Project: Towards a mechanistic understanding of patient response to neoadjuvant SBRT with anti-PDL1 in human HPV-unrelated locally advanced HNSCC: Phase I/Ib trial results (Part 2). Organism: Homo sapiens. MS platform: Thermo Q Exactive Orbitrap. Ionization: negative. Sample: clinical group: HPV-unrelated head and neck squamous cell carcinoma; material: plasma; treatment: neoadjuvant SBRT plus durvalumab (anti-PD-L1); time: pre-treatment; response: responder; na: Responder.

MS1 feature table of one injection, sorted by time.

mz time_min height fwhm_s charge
82.016 0.86 1.1e4 38 -
197.067 0.86 9.7e3 2 -
135.030 0.87 1.7e5 2 -
248.054 0.87 5.5e4 2 -
202.048 0.87 4.1e4 2 -
264.028 0.87 2.4e4 2 -
218.022 0.87 1.7e4 2 -
270.036 0.87 1.2e4 2 -
243.062 0.88 3.1e4 5 -
151.025 0.88 1.8e4 3 -
188.045 0.88 1.8e4 3 -
258.015 0.88 9.2e3 2 -
138.055 0.88 6.8e3 7 -
198.074 0.89 1.8e5 3 1
214.048 0.89 5.1e4 3 -
170.079 0.89 4.1e4 3 -
238.067 0.89 2.3e4 3 -
212.090 0.89 2.1e4 4 -
253.093 0.89 1.7e4 2 -
384.959 0.89 1.6e4 11 -
267.108 0.89 1.1e4 4 -
207.087 0.89 1.0e4 5 -
250.046 0.89 8.8e3 2 -
383.987 0.90 2.9e4 12 -
178.902 0.90 9.7e3 10 -
170.901 0.90 8.2e3 12 -
100.984 0.90 7.9e4 12 -
182.930 0.90 2.4e4 6 -
166.956 0.90 1.7e4 5 -
222.871 0.90 1.0e4 12 -
174.917 0.90 9.9e3 9 -
194.946 0.90 8.5e3 12 -
119.060 0.90 6.2e3 10 -
91.029 0.91 1.4e5 19 -
116.958 0.91 6.3e4 11 -
74.960 0.91 3.9e4 13 -
134.972 0.91 2.9e4 16 -
188.905 0.91 1.9e4 10 -
143.914 0.91 1.8e4 10 -
158.943 0.91 1.5e4 10 -
105.018 0.91 1.5e4 55 -
349.005 0.91 1.4e4 33 -
118.941 0.91 8.6e3 10 -
198.904 0.91 8.2e3 5 -
92.931 0.91 7.2e3 8 -
187.097 0.92 4.6e4 4 -
136.961 0.92 1.3e4 13 -
72.968 0.92 1.2e4 10 -
182.988 0.92 9.5e3 12 -
138.909 0.92 8.9e3 14 -
353.995 0.92 8.6e3 30 -
194.876 0.92 8.0e3 10 -
365.987 0.92 6.7e3 6 -
214.939 0.93 6.4e3 10 -
76.969 0.94 1.6e4 44 -
83.000 0.95 1.2e4 54 -
90.970 0.95 8.3e3 11 -
295.807 0.95 4.4e4 55 -
99.990 0.95 4.2e4 46 -
131.070 0.95 3.3e4 14 -
94.003 0.95 3.1e4 47 -
132.922 0.95 2.3e4 53 -
178.941 0.95 1.4e4 16 -
156.920 0.95 1.4e4 17 -
150.946 0.95 8.3e3 18 -
102.987 0.95 8.1e3 50 -
80.024 0.95 7.0e3 3 -
159.014 0.95 6.9e3 5 -
172.928 0.95 6.8e3 9 -
132.980 0.95 6.7e3 26 -
137.023 0.95 6.6e3 8 -
161.099 0.95 6.3e3 4 -
401.953 0.95 6.3e3 7 -
253.809 0.96 1.2e5 55 -
162.892 0.96 7.8e4 56 -
344.005 0.96 3.9e4 32 -
351.997 0.96 1.8e4 31 -
105.959 0.96 1.6e4 21 -
192.022 0.96 1.5e4 33 -
213.001 0.96 1.1e4 18 -
117.003 0.96 8.8e3 52 -
354.993 0.96 6.3e3 16 -
160.892 0.97 5.5e4 52 -
158.892 0.97 3.2e4 51 -
164.894 0.97 3.0e4 53 -
196.894 0.97 9.1e3 38 -
98.011 0.98 1.0e4 44 -
110.898 0.98 5.8e3 3 -
118.003 0.99 2.1e4 32 -
136.014 0.99 1.6e4 48 -
194.045 1.02 1.2e4 9 -
173.986 1.02 9.4e3 8 -
148.014 1.02 5.1e3 4 -
118.925 1.03 2.9e4 17 -
165.055 1.03 2.4e4 10 -
173.056 1.03 9.6e3 11 -
94.970 1.03 7.8e3 7 -
440.860 1.03 6.6e3 5 -
241.217 1.03 6.2e3 5 -
121.003 1.04 9.2e3 48 -
145.014 1.04 9.1e3 22 -
79.016 1.04 6.7e3 12 -
189.091 1.05 2.2e4 4 -
126.018 1.05 1.3e4 52 -
207.946 1.05 6.2e3 4 -
365.987 1.05 4.6e3 5 -
196.842 1.05 1.3e5 32 -
84.008 1.05 9.8e4 51 -
135.893 1.05 8.6e4 45 -
172.993 1.05 5.5e4 12 -
156.894 1.05 4.9e4 51 -
187.006 1.05 3.9e4 32 -
155.001 1.05 3.2e4 48 -
150.030 1.05 2.2e4 52 -
145.051 1.05 2.0e4 20 -
192.928 1.05 1.9e4 20 -
118.898 1.05 1.8e4 4 -
131.035 1.05 1.7e4 17 -
352.997 1.05 1.5e4 30 -
152.938 1.05 1.1e4 20 -
95.979 1.05 1.1e4 49 -
161.011 1.05 1.0e4 37 -
208.939 1.05 9.9e3 43 -
159.066 1.05 9.5e3 10 -
195.051 1.05 8.9e3 6 -
194.056 1.05 7.9e3 46 -
222.955 1.05 7.7e3 4 -
119.033 1.05 7.7e3 7 -
152.885 1.05 7.2e3 13 -
568.772 1.05 7.1e3 2 -
199.097 1.05 7.1e3 16 -
101.974 1.05 6.9e3 6 -
167.045 1.05 6.7e3 23 -
171.498 1.05 6.6e3 2 -
123.979 1.05 5.8e3 4 -
113.979 1.05 5.7e3 4 -
209.067 1.05 5.1e3 7 -
118.931 1.06 8.9e3 6 -
177.077 1.06 7.2e3 19 -
173.046 1.07 9.1e3 48 -
142.061 1.07 6.4e3 13 -
121.998 1.08 1.5e4 20 -
124.014 1.09 4.8e4 40 -
132.019 1.09 1.2e4 47 -
236.971 1.09 9.1e3 50 -
123.030 1.09 9.0e3 43 -
124.998 1.09 8.7e3 14 -
106.003 1.09 5.6e3 9 -
109.003 1.10 2.2e4 46 -
159.030 1.10 9.1e3 42 -
96.027 1.10 7.3e3 27 -
97.028 1.10 6.6e3 8 -
89.924 1.10 5.1e3 6 -
154.025 1.10 7.9e3 44 -
205.072 1.10 7.6e3 23 -
168.077 1.10 5.2e3 7 -
189.041 1.10 4.9e3 4 -
172.993 1.11 5.6e4 3 -
96.019 1.11 2.0e4 51 -
94.040 1.11 9.4e3 21 -
123.038 1.11 7.4e3 12 -
173.056 1.11 7.2e3 7 -
151.025 1.11 6.2e3 11 -
158.035 1.11 6.0e3 27 -
377.005 1.11 5.7e3 21 -
365.003 1.11 4.8e3 9 -
126.864 1.11 4.3e3 5 -
96.008 1.12 6.4e4 52 -
89.013 1.12 1.3e4 54 -
106.927 1.12 1.0e4 47 -
174.969 1.12 6.1e3 7 -
109.014 1.12 6.0e3 6 -
136.931 1.12 5.6e3 2 -
125.059 1.12 5.6e3 12 -
196.905 1.12 4.6e3 2 -
97.003 1.13 5.0e4 47 -
123.019 1.13 3.3e4 53 -
107.011 1.13 1.6e4 17 -
220.960 1.13 1.6e4 51 -
114.029 1.13 1.0e4 45 -
117.019 1.13 8.4e3 13 -
137.054 1.13 6.9e3 16 -
90.008 1.14 6.7e4 40 -
93.008 1.14 6.1e4 52 -
66.008 1.14 4.1e4 48 -
120.019 1.14 3.8e4 48 -
80.000 1.14 3.6e4 36 -
135.019 1.15 1.8e4 52 -
147.030 1.15 1.4e4 30 -
140.001 1.15 4.7e3 5 -
222.955 1.16 5.8e3 9 -
125.023 1.17 5.6e3 12 -
115.002 1.18 6.0e3 13 -
119.946 1.18 5.7e3 6 -
134.071 1.18 5.1e3 8 -
172.993 1.19 6.0e4 4 -
118.925 1.19 2.9e4 10 -
131.035 1.19 1.7e4 12 -
187.097 1.19 1.6e4 9 -
208.960 1.19 1.4e4 33 -
